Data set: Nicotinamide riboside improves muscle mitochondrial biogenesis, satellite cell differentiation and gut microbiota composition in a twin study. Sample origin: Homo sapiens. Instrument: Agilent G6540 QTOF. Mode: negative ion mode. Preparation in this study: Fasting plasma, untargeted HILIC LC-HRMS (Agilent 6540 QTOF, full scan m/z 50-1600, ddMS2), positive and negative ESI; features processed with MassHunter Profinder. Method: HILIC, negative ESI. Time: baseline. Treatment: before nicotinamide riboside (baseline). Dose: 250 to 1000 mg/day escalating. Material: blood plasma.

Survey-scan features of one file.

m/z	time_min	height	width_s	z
292.994	11.84	1.1e3	6	-
574.999	11.84	1.1e3	46	-
432.998	11.84	1.0e3	6	-
698.997	11.84	1.0e3	23	-
362.992	11.84	1.0e3	10	-
372.993	11.84	1.0e3	9	-
561.002	11.84	9.9e2	8	-
531.003	11.84	9.0e2	4	-
720.994	11.84	8.9e2	6	-
895.002	11.84	8.3e2	13	-
853.006	11.84	8.3e2	27	-
336.993	11.86	1.1e3	19	-
745.000	11.86	1.1e3	40	-
671.002	11.86	1.0e3	13	-
748.999	11.86	9.9e2	9	-
320.997	11.86	9.7e2	20	-
302.991	11.86	9.6e2	12	-
240.990	11.86	8.5e2	31	-
304.994	11.86	8.0e2	11	-
769.005	11.87	1.2e3	49	-
675.002	11.87	1.1e3	20	-
831.013	11.87	9.8e2	6	-
805.010	11.87	8.5e2	4	-
286.984	11.87	7.9e2	9	-
891.014	11.87	7.8e2	5	-
755.001	11.88	1.1e3	23	-
909.000	11.88	7.8e2	12	-
673.004	11.89	9.3e2	11	-
801.008	11.89	8.9e2	20	-
238.996	11.89	8.8e2	7	-
252.991	11.89	8.1e2	18	-
592.997	11.90	1.2e3	26	-
478.995	11.90	1.2e3	39	-
629.005	11.90	1.1e3	7	-
743.006	11.90	1.1e3	32	-
771.008	11.90	9.5e2	41	-
611.005	11.90	9.0e2	12	-
741.001	11.90	8.6e2	17	-
706.999	11.90	8.5e2	9	-
296.996	11.91	1.2e3	17	-
665.004	11.91	1.1e3	14	-
532.995	11.91	1.0e3	12	-
821.008	11.91	8.6e2	19	-
946.998	11.91	8.3e2	12	-
316.989	11.92	1.2e3	4	-
661.006	11.92	1.1e3	7	-
587.001	11.93	1.0e3	18	-
809.010	11.93	8.4e2	10	-
649.001	11.94	1.1e3	42	-
805.009	11.94	8.4e2	10	-
330.992	11.94	8.4e2	9	-
1025.011	11.94	7.6e2	18	-
370.999	11.95	1.1e3	6	-
560.994	11.95	1.1e3	10	-
751.001	11.95	9.0e2	21	-
801.000	11.95	8.3e2	6	-
417.003	11.96	1.1e3	5	-
396.996	11.96	1.1e3	6	-
278.989	11.96	1.1e3	23	-
558.997	11.97	1.2e3	12	-
569.002	11.97	1.1e3	21	-
663.002	11.97	1.1e3	17	-
781.003	11.97	9.6e2	49	-
113.989	11.97	9.4e2	16	-
364.998	11.97	9.2e2	5	-
791.000	11.97	8.8e2	9	-
891.013	11.97	8.3e2	4	-
899.003	11.97	8.2e2	22	-
717.001	11.98	1.1e3	61	-
306.991	11.98	9.4e2	7	-
761.003	11.98	9.4e2	19	-
785.001	11.98	8.9e2	12	-
182.988	11.98	8.2e2	20	-
348.999	11.98	8.1e2	5	-
876.996	11.98	7.6e2	13	-
492.992	11.99	1.0e3	4	-
262.993	11.99	9.7e2	14	-
941.017	11.99	8.5e2	4	-
677.000	12.00	1.0e3	15	-
711.007	12.00	9.9e2	12	-
765.009	12.00	8.1e2	17	-
1034.997	12.00	7.8e2	8	-
594.997	12.01	1.1e3	20	-
726.998	12.01	1.1e3	16	-
851.005	12.01	1.0e3	65	-
917.009	12.01	1.0e3	7	-
657.004	12.01	1.0e3	22	-
398.998	12.01	1.0e3	12	-
629.005	12.01	9.9e2	12	-
819.004	12.01	9.4e2	67	-
921.006	12.01	8.5e2	14	-
881.006	12.01	8.0e2	43	-
937.010	12.01	8.0e2	9	-
340.998	12.02	1.1e3	3	-
366.991	12.02	1.0e3	7	-
901.008	12.02	9.6e2	17	-
352.994	12.02	8.0e2	6	-
570.999	12.03	1.2e3	37	-
288.993	12.03	1.1e3	6	-
737.002	12.03	1.0e3	24	-
660.998	12.03	1.0e3	7	-
755.000	12.03	8.9e2	13	-
931.007	12.03	8.3e2	18	-
803.010	12.03	8.0e2	12	-
853.007	12.03	7.9e2	6	-
434.997	12.04	1.1e3	12	-
633.000	12.04	9.4e2	16	-
650.995	12.04	8.9e2	5	-
404.998	12.05	1.2e3	26	-
653.000	12.05	1.1e3	51	-
607.000	12.05	1.1e3	35	-
613.001	12.05	1.1e3	18	-
763.002	12.05	1.0e3	7	-
749.008	12.05	9.3e2	10	-
442.998	12.06	1.2e3	29	-
635.003	12.06	1.2e3	7	-
889.007	12.06	1.1e3	12	-
689.005	12.06	1.0e3	31	-
518.994	12.06	1.0e3	4	-
761.008	12.06	9.6e2	15	-
873.009	12.06	9.3e2	28	-
951.005	12.06	8.9e2	7	-
905.008	12.06	8.7e2	29	-
616.996	12.07	1.2e3	10	-
410.995	12.07	1.1e3	12	-
500.999	12.07	1.1e3	9	-
417.002	12.07	1.1e3	7	-
477.001	12.07	1.0e3	10	-
863.000	12.07	8.7e2	32	-
280.988	12.07	8.4e2	6	-
272.996	12.07	7.7e2	10	-
463.003	12.08	1.1e3	6	-
460.993	12.08	1.1e3	13	-
611.001	12.08	1.0e3	17	-
262.996	12.08	1.0e3	4	-
801.005	12.08	8.2e2	13	-
224.997	12.08	8.0e2	12	-
945.013	12.08	8.0e2	6	-
824.998	12.08	7.9e2	6	-
647.002	12.09	1.2e3	53	-
448.999	12.09	1.1e3	10	-
388.993	12.09	1.0e3	16	-
774.997	12.09	1.0e3	6	-
330.991	12.09	9.6e2	4	-
875.013	12.09	9.1e2	15	-
776.995	12.09	8.2e2	12	-
933.006	12.09	8.0e2	31	-
637.002	12.10	1.1e3	44	1
602.997	12.10	1.1e3	29	-
302.990	12.10	1.1e3	17	-
306.994	12.10	1.0e3	10	-
752.998	12.10	1.0e3	11	-
316.985	12.10	9.9e2	6	-
839.005	12.10	8.8e2	16	-
192.990	12.10	8.3e2	23	-
741.009	12.10	8.2e2	18	-
567.000	12.11	1.2e3	19	1
341.002	12.11	1.1e3	2	-
576.995	12.11	1.1e3	17	-
519.001	12.11	1.0e3	6	-
625.001	12.11	1.0e3	50	-
742.997	12.11	9.9e2	8	-
923.002	12.11	8.6e2	19	-
274.992	12.12	9.6e2	9	-
246.999	12.12	9.6e2	30	-
925.013	12.12	8.2e2	10	-
579.002	12.13	1.2e3	9	-
324.991	12.13	1.1e3	8	-
584.994	12.13	1.1e3	6	-
510.998	12.13	1.1e3	7	-
823.006	12.13	9.9e2	25	-
875.008	12.13	8.9e2	20	-
683.008	12.13	8.4e2	10	-
577.001	12.14	1.1e3	3	-
783.009	12.14	1.1e3	2	-
428.992	12.14	1.1e3	4	-
414.998	12.14	8.8e2	2	-
849.003	12.14	8.3e2	34	-
588.999	12.15	1.2e3	22	-
722.999	12.15	1.1e3	29	-
330.998	12.15	9.4e2	2	-
252.988	12.15	9.3e2	8	-
288.994	12.15	9.1e2	10	-
807.007	12.15	8.6e2	17	-
859.004	12.15	8.2e2	4	-
903.007	12.15	8.2e2	20	-
310.995	12.15	7.8e2	16	-
238.995	12.15	7.7e2	24	-
334.987	12.16	1.2e3	9	-
550.993	12.16	1.1e3	6	-
362.996	12.16	1.1e3	4	-
543.001	12.16	1.1e3	4	-
322.991	12.16	1.0e3	5	-
809.005	12.16	9.6e2	15	-
246.983	12.16	8.8e2	24	-
836.998	12.16	8.6e2	7	-
987.007	12.16	7.6e2	14	-
799.002	12.17	1.1e3	79	-
518.996	12.17	1.1e3	4	-
775.009	12.17	1.1e3	6	-
